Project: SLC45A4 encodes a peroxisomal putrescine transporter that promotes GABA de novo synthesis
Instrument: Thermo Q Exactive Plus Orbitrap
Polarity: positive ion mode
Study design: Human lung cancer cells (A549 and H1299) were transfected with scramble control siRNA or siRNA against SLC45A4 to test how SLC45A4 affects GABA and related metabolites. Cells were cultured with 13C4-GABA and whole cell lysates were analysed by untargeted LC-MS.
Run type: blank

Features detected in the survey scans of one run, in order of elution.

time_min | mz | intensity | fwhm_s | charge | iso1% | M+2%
13.36 | 184.096 | 2.1e4 | 10 | - | - | -
13.36 | 132.077 | 2.1e4 | 5 | - | - | -
13.37 | 156.149 | 3.1e4 | 159 | - | - | -
13.37 | 286.915 | 3.0e4 | 56 | - | - | -
13.41 | 229.962 | 2.2e4 | 6 | - | - | -
13.42 | 167.154 | 2.4e4 | 37 | - | - | -
13.42 | 202.143 | 2.3e4 | 28 | - | - | -
13.42 | 225.109 | 2.2e4 | 12 | - | - | -
13.43 | 368.263 | 2.3e4 | 6 | - | - | -
13.44 | 200.164 | 2.2e4 | 3 | - | - | -
13.45 | 218.984 | 2.8e4 | 170 | - | - | -
13.45 | 238.180 | 2.5e4 | 138 | - | - | -
13.46 | 85.042 | 2.6e4 | 28 | - | - | -
13.47 | 347.958 | 2.1e4 | 14 | - | - | -
13.50 | 218.934 | 2.2e4 | 62 | - | - | -
13.52 | 257.932 | 2.2e4 | 12 | - | - | -
13.52 | 175.001 | 2.1e4 | 10 | - | - | -
13.52 | 128.118 | 2.4e4 | 9 | - | - | -
13.52 | 91.054 | 2.3e4 | 5 | - | - | -
13.53 | 301.212 | 2.4e4 | 109 | - | - | -
13.53 | 382.939 | 2.3e4 | 26 | - | - | -
13.53 | 117.087 | 2.3e4 | 137 | - | - | -
13.55 | 91.054 | 2.1e4 | 2 | - | - | -
13.56 | 466.979 | 2.2e4 | 28 | - | - | -
13.56 | 95.086 | 2.3e4 | 63 | - | - | -
13.57 | 229.198 | 2.1e4 | 24 | - | - | -
13.61 | 118.069 | 2.4e4 | 83 | - | - | -
13.61 | 368.264 | 2.1e4 | 21 | - | - | -
13.62 | 91.054 | 2.3e4 | 4 | - | - | -
13.64 | 350.217 | 2.5e4 | 115 | - | - | -
13.64 | 147.080 | 2.3e4 | 16 | - | - | -
13.66 | 85.042 | 2.6e4 | 16 | - | - | -
13.66 | 91.054 | 2.4e4 | 3 | - | - | -
13.66 | 167.154 | 2.4e4 | 30 | - | - | -
13.72 | 374.062 | 2.1e4 | 57 | - | - | -
13.72 | 102.034 | 2.6e4 | 16 | - | - | -
13.72 | 106.972 | 2.2e4 | 19 | - | - | -
13.72 | 242.907 | 2.1e4 | 30 | - | - | -
13.73 | 344.900 | 2.1e4 | 16 | - | - | -
13.74 | 220.970 | 2.2e4 | 23 | - | - | -
13.77 | 285.188 | 2.5e4 | 96 | - | - | -
13.80 | 424.880 | 2.1e4 | 30 | - | - | -
13.80 | 183.102 | 2.5e4 | 104 | - | - | -
13.82 | 244.909 | 2.4e4 | 81 | - | - | -
13.82 | 278.131 | 2.2e4 | 41 | - | - | -
13.82 | 246.932 | 2.1e4 | 12 | - | - | -
13.83 | 112.076 | 2.5e4 | 133 | - | - | -
13.83 | 225.109 | 2.3e4 | 18 | - | - | -
13.84 | 91.055 | 2.4e4 | 22 | - | - | -
13.84 | 109.101 | 2.3e4 | 25 | - | - | -
13.84 | 169.122 | 2.2e4 | 25 | - | - | -
13.87 | 162.091 | 2.7e4 | 384 | - | - | -
13.87 | 202.143 | 2.1e4 | 17 | - | - | -
13.88 | 388.253 | 2.1e4 | 11 | - | - | -
13.88 | 310.201 | 2.4e4 | 29 | - | - | -
13.88 | 235.117 | 2.2e4 | 103 | - | - | -
13.88 | 240.144 | 2.1e4 | 12 | - | - | -
13.90 | 102.034 | 2.2e4 | 5 | - | - | -
13.90 | 273.253 | 2.4e4 | 94 | - | - | -
13.91 | 372.065 | 2.5e4 | 85 | - | - | -
13.92 | 344.227 | 2.9e4 | 559 | - | - | -
13.92 | 85.042 | 2.7e4 | 5 | - | - | -
13.93 | 382.939 | 2.1e4 | 27 | - | - | -
13.93 | 84.081 | 2.1e4 | 22 | - | - | -
13.94 | 218.138 | 2.2e4 | 20 | - | - | -
13.94 | 165.091 | 2.1e4 | 17 | - | - | -
13.95 | 186.185 | 2.4e4 | 138 | - | - | -
13.95 | 120.089 | 2.1e4 | 23 | - | - | -
13.95 | 362.901 | 2.1e4 | 14 | - | - | -
13.95 | 347.958 | 2.1e4 | 24 | - | - | -
13.95 | 368.264 | 2.1e4 | 20 | - | - | -
13.95 | 114.055 | 2.1e4 | 51 | - | - | -
13.96 | 266.196 | 2.3e4 | 118 | - | - | -
13.96 | 180.894 | 2.3e4 | 19 | - | - | -
13.99 | 222.112 | 2.2e4 | 71 | - | - | -
14.03 | 209.153 | 2.7e4 | 133 | - | - | -
14.03 | 101.108 | 2.1e4 | 16 | - | - | -
14.03 | 224.979 | 2.5e4 | 119 | - | - | -
14.05 | 120.089 | 2.1e4 | 4 | - | - | -
14.06 | 102.034 | 2.4e4 | 3 | - | - | -
14.07 | 442.961 | 2.2e4 | 8 | - | - | -
14.08 | 246.932 | 2.1e4 | 23 | - | - | -
14.11 | 384.207 | 3.5e4 | 145 | - | - | -
14.11 | 147.080 | 2.4e4 | 33 | - | - | -
14.11 | 95.086 | 2.3e4 | 10 | - | - | -
14.11 | 180.894 | 2.2e4 | 10 | - | - | -
14.11 | 299.109 | 2.3e4 | 26 | - | - | -
14.11 | 362.928 | 2.3e4 | 39 | - | - | -
14.12 | 103.087 | 2.2e4 | 16 | - | - | -
14.12 | 267.171 | 2.1e4 | 28 | - | - | -
14.14 | 91.055 | 2.7e4 | 6 | - | - | -
14.14 | 344.900 | 2.2e4 | 39 | - | - | -
14.15 | 133.097 | 2.4e4 | 95 | - | - | -
14.15 | 324.237 | 2.1e4 | 11 | - | - | -
14.17 | 180.102 | 2.5e4 | 148 | - | - | -
14.19 | 130.123 | 2.2e4 | 134 | - | - | -
14.19 | 152.070 | 2.1e4 | 27 | - | - | -
14.21 | 101.079 | 2.2e4 | 37 | - | - | -
14.23 | 424.880 | 2.1e4 | 41 | - | - | -
14.25 | 156.077 | 2.3e4 | 95 | - | - | -
14.25 | 347.958 | 2.2e4 | 81 | - | - | -
14.25 | 220.970 | 2.1e4 | 34 | - | - | -
14.26 | 402.898 | 2.2e4 | 32 | - | - | -
14.27 | 114.055 | 2.1e4 | 7 | - | - | -
14.27 | 98.097 | 2.1e4 | 5 | - | - | -
14.27 | 91.055 | 2.5e4 | 10 | - | - | -
14.27 | 123.085 | 2.1e4 | 18 | - | - | -
14.28 | 106.972 | 2.5e4 | 28 | - | - | -
14.29 | 210.133 | 2.2e4 | 160 | - | - | -
14.31 | 225.109 | 2.5e4 | 52 | - | - | -
14.31 | 344.242 | 2.2e4 | 128 | - | - | -
14.32 | 218.934 | 2.2e4 | 31 | - | - | -
14.35 | 138.055 | 2.3e4 | 36 | - | - | -
14.35 | 374.062 | 2.1e4 | 12 | - | - | -
14.35 | 155.118 | 2.3e4 | 35 | - | - | -
14.36 | 154.122 | 2.5e4 | 150 | - | - | -
14.37 | 85.042 | 2.8e4 | 33 | - | - | -
14.41 | 432.898 | 2.1e4 | 6 | - | - | -
14.41 | 389.214 | 3.3e4 | 134 | - | - | -
14.42 | 240.144 | 2.1e4 | 30 | - | - | -
14.44 | 91.054 | 2.2e4 | 6 | - | - | -
14.45 | 102.034 | 2.3e4 | 40 | - | - | -
14.45 | 186.148 | 2.7e4 | 164 | - | - | -
14.45 | 196.118 | 2.4e4 | 41 | - | - | -
14.45 | 103.087 | 2.3e4 | 55 | - | - | -
14.47 | 304.284 | 2.8e4 | 388 | - | - | -
14.47 | 147.080 | 2.4e4 | 29 | - | - | -
14.47 | 125.107 | 2.1e4 | 109 | - | - | -
14.51 | 182.138 | 2.1e4 | 9 | - | - | -
14.52 | 85.042 | 2.3e4 | 3 | - | - | -
14.53 | 413.265 | 2.7e4 | 126 | - | - | -
14.53 | 198.112 | 2.1e4 | 39 | - | - | -
14.54 | 85.042 | 2.2e4 | 2 | - | - | -
14.55 | 267.171 | 2.1e4 | 50 | - | - | -
14.55 | 240.999 | 2.3e4 | 22 | - | - | -
14.55 | 169.126 | 2.1e4 | 51 | - | - | -
14.56 | 224.128 | 2.3e4 | 12 | - | - | -
14.59 | 299.970 | 2.2e4 | 43 | - | - | -
14.61 | 307.247 | 2.1e4 | 13 | - | - | -
14.62 | 344.900 | 2.1e4 | 8 | - | - | -
14.63 | 123.085 | 2.3e4 | 5 | - | - | -
14.63 | 109.101 | 2.4e4 | 60 | - | - | -
14.63 | 404.992 | 2.3e4 | 16 | - | - | -
14.64 | 91.055 | 2.4e4 | 13 | - | - | -
14.64 | 202.143 | 2.2e4 | 28 | - | - | -
14.64 | 101.108 | 2.1e4 | 29 | - | - | -
14.65 | 188.117 | 2.2e4 | 5 | - | - | -
14.65 | 156.077 | 2.1e4 | 29 | - | - | -
14.69 | 229.235 | 2.3e4 | 133 | - | - | -
14.69 | 137.025 | 2.3e4 | 102 | - | - | -
14.72 | 362.928 | 2.7e4 | 33 | - | - | -
14.73 | 424.880 | 2.3e4 | 52 | - | - | -
14.73 | 322.258 | 2.1e4 | 2 | - | - | -
14.77 | 91.054 | 2.1e4 | 2 | - | - | -
14.79 | 152.070 | 2.1e4 | 14 | - | - | -
14.79 | 85.042 | 2.6e4 | 26 | - | - | -
14.81 | 91.055 | 2.6e4 | 16 | - | - | -
14.83 | 309.282 | 2.5e4 | 145 | - | - | -
14.86 | 137.025 | 2.3e4 | 31 | - | - | -
14.87 | 246.932 | 2.1e4 | 21 | - | - | -
14.88 | 402.898 | 2.1e4 | 28 | - | - | -
14.91 | 282.932 | 2.1e4 | 5 | - | - | -
14.92 | 244.910 | 2.5e4 | 56 | - | - | -
14.96 | 147.080 | 2.2e4 | 18 | - | - | -
14.97 | 229.962 | 2.7e4 | 123 | - | - | -
14.97 | 180.109 | 3.1e4 | 76 | - | - | -
14.97 | 220.970 | 2.4e4 | 57 | - | - | -
15.00 | 368.264 | 2.4e4 | 49 | - | - | -
15.02 | 156.149 | 2.2e4 | 42 | - | - | -
15.02 | 180.894 | 2.1e4 | 33 | - | - | -
15.02 | 85.042 | 2.7e4 | 17 | - | - | -
15.04 | 286.248 | 2.8e4 | 134 | - | - | -
15.04 | 303.977 | 2.4e4 | 93 | - | - | -
15.05 | 266.196 | 2.3e4 | 57 | - | - | -
15.09 | 249.206 | 2.8e4 | 162 | - | - | -
15.09 | 120.089 | 2.4e4 | 58 | - | - | -
15.10 | 299.109 | 2.3e4 | 11 | - | - | -
15.11 | 402.210 | 2.7e4 | 68 | - | - | -
15.11 | 344.900 | 2.2e4 | 50 | - | - | -
15.12 | 445.382 | 2.7e4 | 78 | - | - | -
15.12 | 242.907 | 2.1e4 | 23 | - | - | -
15.15 | 266.891 | 2.6e4 | 138 | - | - | -
15.16 | 474.909 | 2.3e4 | 39 | - | - | -
15.16 | 193.002 | 2.1e4 | 8 | - | - | -
15.17 | 102.034 | 2.2e4 | 20 | - | - | -
15.18 | 91.054 | 2.1e4 | 3 | - | - | -
15.20 | 120.089 | 2.2e4 | 6 | - | - | -
15.22 | 358.918 | 2.4e4 | 81 | - | - | -
15.22 | 118.069 | 2.3e4 | 68 | - | - | -
15.22 | 196.118 | 2.2e4 | 59 | - | - | -
15.23 | 106.972 | 2.6e4 | 100 | - | - | -
15.24 | 362.956 | 2.7e4 | 106 | - | - | -
15.25 | 209.153 | 2.1e4 | 10 | - | - | -
15.28 | 387.057 | 2.2e4 | 6 | - | - | -
15.28 | 350.896 | 2.2e4 | 25 | - | - | -
15.30 | 340.882 | 2.3e4 | 36 | - | - | -
15.30 | 362.928 | 2.3e4 | 29 | - | - | -
15.32 | 450.948 | 5.2e4 | 148 | - | - | -
15.32 | 408.937 | 4.6e4 | 147 | - | - | -
15.32 | 332.951 | 2.2e4 | 37 | - | - | -
